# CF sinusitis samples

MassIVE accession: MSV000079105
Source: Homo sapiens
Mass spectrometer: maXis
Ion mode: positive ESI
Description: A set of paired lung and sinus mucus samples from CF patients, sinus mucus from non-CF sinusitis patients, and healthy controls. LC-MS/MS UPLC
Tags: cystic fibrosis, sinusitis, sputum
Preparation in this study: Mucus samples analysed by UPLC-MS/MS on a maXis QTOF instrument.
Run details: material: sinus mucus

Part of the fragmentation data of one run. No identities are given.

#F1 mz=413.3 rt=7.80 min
104.1 18
123.1 21
141.0 15
186.9 17
237.2 17
243.9 23
258.0 18
262.1 17
274.9 21
295.2 27
296.1 22
302.4 21
311.1 19
314.9 17
322.9 19
331.9 21
332.9 16
334.9 14
336.9 21
339.2 17
350.9 19
353.9 15
354.2 19
356.8 20
373.3 22
373.9 17
385.3 14
413.3 100

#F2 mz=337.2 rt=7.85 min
141.0 34
148.2 56
155.0 41
161.1 51
165.1 51
201.0 50
213.1 50
213.2 66
223.1 55
224.9 47
225.9 35
242.9 86
247.1 36
248.1 40
253.0 34
256.9 50
257.1 46
258.9 39
260.9 41
274.9 79
276.9 100
282.1 43
294.9 44
296.9 77
319.2 43
320.2 32
320.9 32
337.2 86

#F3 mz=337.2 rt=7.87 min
102.0 37
151.0 29
153.0 45
183.0 28
184.1 35
199.0 32
200.9 26
206.9 25
206.9 32
212.9 29
214.1 32
221.1 42
242.9 27
258.9 28
260.9 28
276.9 70
280.0 33
290.9 34
292.9 34
293.9 30
294.9 27
302.9 25
312.9 48
314.2 26
314.9 31
319.2 38
331.2 34
337.2 100

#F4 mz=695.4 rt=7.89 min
103.1 21
148.1 20
168.1 14
184.1 17
197.1 21
226.2 16
226.9 21
245.1 14
252.9 16
288.9 15
311.3 16
312.3 14
382.6 18
431.2 18
437.2 14
442.2 19
452.3 24
454.3 16
523.6 16
550.2 17
585.8 21
628.1 16
639.4 15
672.7 15
692.5 15
693.4 26
695.4 100
695.5 21

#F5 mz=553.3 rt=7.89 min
136.0 3
175.1 4
184.1 5
197.1 4
212.6 3
217.1 4
222.2 2
248.2 3
283.3 3
287.1 3
305.6 5
341.2 4
358.5 3
386.5 4
387.9 3
390.3 4
400.9 3
416.9 5
419.2 9
420.2 7
449.9 4
500.8 3
531.8 4
532.8 3
535.2 3
550.6 3
553.3 100
553.4 3

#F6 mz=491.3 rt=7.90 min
135.0 19
144.6 22
150.8 27
172.1 18
288.9 24
297.1 23
308.9 27
327.3 17
338.9 18
348.9 21
376.3 22
381.3 19
384.9 19
387.9 22
390.9 17
394.3 24
398.9 25
406.8 24
408.7 26
423.2 19
423.3 19
437.2 24
438.2 17
438.9 20
448.9 17
452.8 18
489.3 22
491.3 100

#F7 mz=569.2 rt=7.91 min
159.0 15
217.1 16
224.1 19
227.0 15
240.1 15
270.3 15
270.9 15
290.2 19
294.9 15
311.2 17
324.0 18
338.3 14
364.2 14
364.8 15
387.1 14
403.9 18
406.1 15
425.8 14
430.9 18
438.4 20
438.9 14
456.8 16
457.3 19
463.1 16
482.1 21
492.8 20
533.3 14
569.2 100

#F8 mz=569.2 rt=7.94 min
108.0 17
134.1 15
175.1 24
218.1 15
222.1 17
227.0 34
243.0 20
255.1 24
261.2 26
267.2 16
299.3 17
330.3 15
369.2 16
378.3 21
389.1 18
402.9 15
424.8 16
430.9 17
456.8 16
457.8 25
472.8 26
498.8 24
503.8 15
508.0 19
524.3 24
533.3 18
569.2 100
569.3 20

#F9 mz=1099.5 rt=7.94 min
183.1 50
233.1 45
567.1 23
569.2 100
570.2 81
571.2 21
571.2 33
571.3 31
572.2 27
572.3 40
573.5 29
589.3 20
596.2 20
596.6 44
692.3 21
759.0 31
785.4 25
921.7 32
926.0 18
932.1 31
947.5 20
947.6 22
965.6 21
969.6 23
980.6 22
1005.7 16
1010.7 18
1032.6 19

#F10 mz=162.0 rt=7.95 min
89.0 37
98.0 59
98.0 11
101.0 48
101.0 22
102.0 34
106.1 42
116.0 42
116.9 33
119.0 36
122.0 39
124.0 49
126.0 53
134.1 100
134.9 37
135.1 44
145.1 52
146.1 47
148.1 46

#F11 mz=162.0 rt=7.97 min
98.0 51
98.0 39
104.1 28
120.1 31
121.1 26
123.4 4
130.1 39
131.1 31
134.0 31
134.1 64
135.1 100
136.1 8
145.1 34
146.1 36
146.5 5
147.0 28
148.1 36
149.1 25

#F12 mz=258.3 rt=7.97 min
107.1 34
113.0 27
131.0 14
144.0 27
153.0 44
154.9 36
158.9 30
177.0 44
198.9 29
199.9 37
199.9 48
213.9 27
216.9 30
218.9 47
219.2 17
219.9 14
231.9 37
234.1 29
234.9 100
237.0 59
245.1 47
254.1 39
255.0 72
258.1 30

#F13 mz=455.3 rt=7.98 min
123.0 22
135.1 22
151.9 17
181.0 24
184.1 19
211.0 20
245.1 21
252.3 20
265.2 25
280.1 21
292.9 20
302.8 21
302.9 23
319.2 24
321.2 17
324.9 21
330.9 19
332.2 17
336.9 18
339.0 23
350.1 22
387.3 18
398.0 25
404.4 21
411.3 19
453.3 18
455.3 100
455.5 17

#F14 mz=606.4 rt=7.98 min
166.1 21
166.3 13
177.1 19
221.1 21
237.2 22
259.2 19
274.9 14
301.1 14
309.0 14
334.9 18
349.2 16
382.0 22
426.9 17
440.9 17
447.8 19
456.8 22
462.9 20
474.8 18
494.9 14
520.8 16
521.2 20
539.8 25
555.0 17
576.7 15
604.4 15
604.9 19
606.4 100
606.7 19

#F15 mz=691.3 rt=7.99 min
135.1 33
139.1 32
159.0 33
184.1 100
199.1 54
277.2 50
292.2 46
323.1 46
357.5 42
379.9 35
398.9 39
436.3 38
448.8 41
505.3 35
507.5 32
516.8 39
522.8 48
527.9 48
528.3 50
529.7 53
549.7 33
551.3 37
594.2 33
597.4 47
608.8 37
658.7 39
688.5 41
691.3 35

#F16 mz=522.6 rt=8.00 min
155.0 4
184.1 4
189.0 4
204.9 6
224.9 4
249.1 4
255.2 5
277.1 4
278.4 4
295.9 4
300.9 4
301.7 4
302.9 4
304.3 4
318.9 3
319.9 3
338.9 5
339.5 5
348.4 3
374.9 4
405.2 5
410.9 4
411.3 6
413.3 5
422.3 4
453.3 4
479.2 4
522.6 100

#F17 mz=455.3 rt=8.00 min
101.7 17
137.1 17
188.9 18
193.0 16
193.1 17
215.1 17
225.2 22
242.9 16
256.9 19
267.1 17
279.1 19
286.1 19
286.7 22
312.0 20
313.2 16
323.2 18
323.9 19
331.2 22
338.9 17
341.9 17
343.3 17
360.9 21
385.9 17
404.0 16
407.8 18
414.3 27
455.2 21
455.3 100

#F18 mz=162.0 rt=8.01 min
99.0 51
104.0 53
105.1 46
106.1 43
107.1 53
116.0 42
121.1 48
129.1 5
134.1 84
135.1 100
145.1 79
146.1 56
147.1 32
148.1 23
149.1 81
157.0 30
159.1 28

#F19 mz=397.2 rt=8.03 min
140.1 16
147.1 100
161.1 20
172.1 14
188.9 17
194.9 15
260.9 17
261.0 15
288.2 18
300.9 19
313.0 16
320.9 19
323.2 17
324.8 15
326.1 16
328.9 19
332.2 18
337.2 14
339.3 16
343.2 17
347.6 17
356.1 18
365.1 23
368.7 18
374.1 19
376.0 16
377.2 15
397.3 15

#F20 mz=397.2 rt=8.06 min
91.1 21
135.0 19
147.1 100
161.0 25
161.1 19
162.9 25
189.2 24
210.9 24
213.0 20
236.9 18
252.9 17
253.7 29
259.1 16
262.9 16
295.9 17
312.9 21
317.4 26
318.9 20
319.2 19
337.2 20
340.3 17
347.1 28
351.2 19
356.1 30
365.2 19
372.9 17
379.2 17
397.2 21

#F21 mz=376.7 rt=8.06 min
105.1 30
131.1 28
135.0 38
147.1 40
165.2 31
229.1 33
253.1 25
274.9 27
276.9 25
279.2 24
292.9 33
294.9 56
295.5 28
296.9 31
298.0 29
312.9 100
313.9 33
314.9 26
330.0 44
330.3 35
330.9 67
331.9 48
336.9 28
337.2 36
345.2 28
353.0 31
356.2 25
376.9 29

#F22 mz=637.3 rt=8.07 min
113.1 7
184.1 8
197.1 6
227.0 13
252.9 7
259.2 7
313.2 6
321.2 6
324.2 7
325.9 7
337.0 19
338.0 7
355.0 8
393.1 14
436.9 7
459.1 6
462.9 6
498.3 8
525.2 29
527.2 11
528.2 8
578.0 7
580.1 7
581.2 100
582.3 42
583.3 7
615.5 7
637.3 20

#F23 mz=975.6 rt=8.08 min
265.1 10
337.1 8
337.2 11
337.3 18
338.3 9
339.1 10
339.3 29
366.1 10
609.9 8
636.4 9
653.7 8
659.3 100
660.3 56
660.4 11
661.3 20
661.4 8
662.3 10
677.3 8
678.3 11
715.3 8
734.8 9
749.1 9
769.1 10
777.4 8
830.2 8
837.1 9
854.7 9
946.3 11

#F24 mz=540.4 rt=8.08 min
133.1 52
159.0 51
175.0 56
218.9 53
223.2 48
227.1 48
261.2 49
271.0 59
321.2 54
335.6 56
368.5 59
424.5 61
430.8 46
434.8 48
442.5 89
451.5 49
470.2 52
476.4 50
481.0 60
494.8 56
498.5 100
498.5 61
498.7 55
507.5 46
507.6 50
508.0 63
521.0 58
540.4 99

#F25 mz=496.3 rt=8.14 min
125.1 17
134.0 20
144.6 25
159.0 20
183.1 17
184.1 21
214.1 21
227.0 19
249.0 18
290.9 19
294.9 23
297.2 21
313.2 16
315.9 20
344.9 22
344.9 18
379.8 17
383.3 20
410.8 22
412.8 17
424.7 24
432.7 22
449.3 18
493.3 22
494.6 22
496.1 17
496.3 100
496.6 17

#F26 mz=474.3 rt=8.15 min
137.0 31
189.0 28
197.0 25
201.0 26
227.0 27
253.9 25
271.0 24
292.9 37
300.4 24
300.9 26
311.2 22
313.2 23
317.7 25
324.0 22
345.2 29
360.9 63
363.2 24
388.2 23
392.1 27
408.9 22
409.9 27
411.9 25
427.2 25
436.8 22
471.4 54
472.4 92
474.3 100
474.4 22

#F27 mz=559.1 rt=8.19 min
137.1 17
166.5 20
197.1 17
235.1 16
261.2 15
265.3 17
271.3 19
272.6 16
283.1 15
288.9 15
301.2 100
301.7 17
302.2 45
309.9 16
311.2 22
324.2 18
325.2 15
339.2 17
349.3 19
389.2 15
411.1 15
473.4 16
511.2 18
513.1 23
516.4 15
518.8 21
559.1 60
559.4 22

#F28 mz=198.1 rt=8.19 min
102.0 19
126.1 31
139.0 28
141.0 28
149.4 7
154.9 5
156.0 25
156.9 24
157.0 100
159.0 17
162.6 6
167.0 31
175.0 23
177.0 26
184.1 15

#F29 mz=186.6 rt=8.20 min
98.0 48
117.0 43
134.1 44
134.9 61
144.0 68
149.0 44
149.1 100
155.0 59
158.9 48

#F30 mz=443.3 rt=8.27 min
113.0 14
123.0 12
131.0 13
137.0 19
149.0 13
174.0 13
177.0 18
193.1 10
195.0 26
285.2 11
323.2 61
324.2 20
325.2 21
327.9 12
330.9 11
337.2 12
341.2 100
342.2 32
349.3 11
359.2 76
360.2 36
361.3 11
363.3 13
371.2 11
375.3 12
377.3 20
387.2 11
428.3 11

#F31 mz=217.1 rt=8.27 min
99.0 16
109.1 28
113.0 59
123.1 22
126.0 26
130.0 24
131.0 100
135.0 10
149.0 64
159.0 31
159.1 32
159.3 13
167.0 20
182.9 27
200.0 29
202.5 25
217.1 44

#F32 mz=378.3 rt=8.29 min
95.1 3
103.0 5
112.0 100
112.5 15
113.0 4
121.0 7
131.0 17
132.5 9
149.0 5
203.1 4
208.1 3
217.1 6
223.1 34
245.2 41
245.7 16
246.2 8
247.2 3
249.3 5
254.2 5
323.2 12
324.2 4
341.2 17
341.3 3
342.2 3
359.3 10
360.3 3
378.2 4
378.3 5

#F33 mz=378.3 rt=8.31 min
103.0 16
108.0 13
109.1 16
112.0 100
112.5 21
113.5 17
121.0 22
123.0 14
132.5 13
179.1 21
207.1 15
223.1 37
228.6 18
240.9 29
245.2 80
245.7 20
246.2 19
295.2 13
312.9 15
321.2 14
339.2 22
340.2 13
341.2 31
341.3 22
354.2 13
356.3 16
359.3 22
378.3 16

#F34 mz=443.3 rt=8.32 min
133.1 20
141.0 23
177.0 21
192.9 23
223.1 24
229.1 22
233.1 22
262.7 23
291.2 20
310.9 22
319.2 20
322.3 19
323.2 57
324.2 24
339.2 22
341.2 39
342.2 36
343.2 25
356.9 19
359.3 100
360.2 23
367.3 25
379.3 21
387.8 23
397.2 18
441.3 41
441.3 20
443.4 21

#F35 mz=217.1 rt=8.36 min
94.0 22
95.1 19
98.0 21
99.0 20
99.0 8
101.0 16
101.4 7
113.0 35
131.0 78
132.6 9
148.8 14
149.0 100
149.2 11
150.0 17
153.3 10
167.0 20
177.0 16
200.9 15
217.1 15

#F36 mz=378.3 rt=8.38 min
109.1 23
112.0 47
113.0 9
113.1 9
121.0 8
131.0 29
137.1 9
149.0 18
191.0 9
208.1 11
218.1 9
223.1 75
224.1 10
236.2 15
245.2 100
245.3 9
245.7 53
254.2 35
254.7 12
265.7 8
267.3 30
323.2 48
341.2 93
341.3 29
342.2 28
359.3 23
360.2 8
378.3 53

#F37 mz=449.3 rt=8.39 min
46.2 12
91.0 12
108.0 19
137.0 32
189.0 16
207.1 26
207.1 14
215.1 19
251.1 19
282.9 19
313.1 13
327.2 21
329.2 28
330.2 33
331.2 11
353.9 11
363.2 19
367.2 15
381.3 100
382.3 17
382.3 39
383.3 13
394.9 12
399.3 14
447.2 18
447.3 20
449.3 17
449.5 19

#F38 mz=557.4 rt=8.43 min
97.1 3
112.0 3
133.1 3
236.7 3
245.2 3
308.9 3
341.3 3
378.3 100
378.8 38
379.3 16
379.8 7
380.3 6
380.8 3
381.3 3
381.9 3
382.3 3
382.4 3
387.3 3
397.3 3
398.8 4
400.8 3
416.3 3
426.3 3
433.3 3
465.3 3
554.4 3
554.9 3
557.4 3

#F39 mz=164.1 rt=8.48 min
91.1 18
104.9 18
118.1 22
120.1 11
121.1 24
134.1 58
135.1 100
136.1 25
138.1 26
146.1 19
148.1 19
149.1 19
151.0 24
164.1 56

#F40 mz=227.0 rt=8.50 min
67.6 6
99.0 45
105.0 36
113.0 46
131.0 50
138.0 46
145.1 39
155.9 48
158.1 72
164.9 39
168.8 6
170.1 100
181.1 44
184.6 85
213.1 18

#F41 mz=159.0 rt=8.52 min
98.0 45
130.0 34
133.1 41
134.9 36
145.1 15
146.1 100

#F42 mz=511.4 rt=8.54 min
123.0 19
130.0 18
147.5 29
150.1 24
179.0 18
181.0 21
222.9 19
236.9 18
264.3 21
288.1 19
326.9 21
330.8 19
335.8 18
336.9 20
339.2 19
342.9 18
346.2 26
377.2 21
377.3 18
381.3 18
405.2 20
409.2 25
422.8 25
430.8 27
442.9 18
456.4 18
511.3 16
511.4 100

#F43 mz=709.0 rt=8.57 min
131.1 73
133.1 59
165.1 61
167.6 63
178.1 91
184.1 86
217.1 83
237.1 67
273.2 89
284.9 83
290.2 88
342.7 67
351.2 63
381.3 69
398.9 65
407.9 79
503.9 70
526.8 62
534.4 70
545.4 63
568.3 67
583.9 88
598.4 74
608.3 83
617.8 65
628.2 68
709.0 100
709.0 74

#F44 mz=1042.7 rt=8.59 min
104.1 8
244.9 6
254.9 7
520.5 8
538.5 12
539.5 8
540.5 6
543.5 8
548.9 8
556.4 10
556.5 100
557.5 38
558.5 8
558.5 6
566.9 8
626.8 7
780.5 7
784.6 6
835.6 6
837.6 8
850.2 6
871.0 9
874.2 9
885.7 8
924.8 11
927.7 9
950.9 6
951.1 8

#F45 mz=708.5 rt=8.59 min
133.1 50
145.1 42
177.1 49
178.1 38
184.1 49
188.1 53
191.1 37
208.1 49
210.1 42
232.1 42
261.2 54
315.1 41
320.9 36
349.3 45
364.9 38
377.3 49
381.3 69
430.9 41
447.3 52
536.8 56
592.8 42
617.3 35
626.7 50
660.8 46
664.8 35
697.4 34
708.4 50
708.5 100

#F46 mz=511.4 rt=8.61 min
119.0 17
131.1 13
184.1 13
243.9 15
258.3 16
283.3 10
303.2 13
306.9 13
313.3 11
324.9 13
336.9 11
345.9 13
349.0 12
353.3 11
364.2 11
367.2 17
369.2 10
382.8 11
384.9 14
403.8 12
412.9 11
462.8 15
481.8 11
508.6 13
509.4 11
511.4 100
511.4 99
511.5 11

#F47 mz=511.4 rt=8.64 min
135.0 16
174.9 13
207.1 15
217.0 13
222.0 12
226.9 14
227.1 12
239.9 14
259.3 13
300.9 11
321.2 12
324.2 15
330.9 10
353.1 14
372.7 15
391.2 17
392.2 9
400.8 12
402.8 12
404.8 11
414.8 12
440.8 9
463.3 10
490.8 9
491.4 13
492.6 9
493.6 13
511.4 100

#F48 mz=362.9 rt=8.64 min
141.0 40
145.1 43
159.0 100
167.1 15
175.1 31
200.2 5
209.9 28
222.9 22
227.0 57
230.1 36
240.1 31
300.9 73
313.9 47
314.9 30
318.4 37
323.2 53
342.9 14
344.2 28
361.2 44
363.2 50
363.2 70
363.3 36

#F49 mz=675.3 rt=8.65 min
104.1 16
184.1 42
201.0 32
229.2 13
256.3 14
266.0 13
281.2 16
287.8 16
289.0 14
311.9 12
319.3 14
333.0 16
336.9 13
343.3 19
372.8 14
381.3 14
382.7 14
395.3 12
407.1 45
408.2 14
410.5 12
434.8 15
437.3 13
550.3 12
642.9 15
647.1 12
675.3 100
675.3 17

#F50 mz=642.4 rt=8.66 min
131.1 36
133.1 32
159.1 22
191.1 19
254.1 22
272.8 27
381.2 19
381.3 26
390.9 32
398.9 25
409.2 22
411.5 28
419.8 25
439.2 23
447.3 20
497.0 29
550.8 22
561.5 38
569.8 28
575.8 19
591.8 24
596.9 20
602.4 19
639.4 27
640.5 29
640.6 26
642.4 28
642.4 100

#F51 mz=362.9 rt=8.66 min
144.0 47
152.1 38
155.7 47
159.0 77
188.9 37
226.2 22
227.0 89
229.3 9
230.1 47
231.1 38
232.1 26
270.0 53
271.2 40
293.2 32
300.9 25
305.9 40
316.9 34
317.3 46
361.2 100
363.1 35
363.2 26
363.2 45
363.2 61
363.3 26
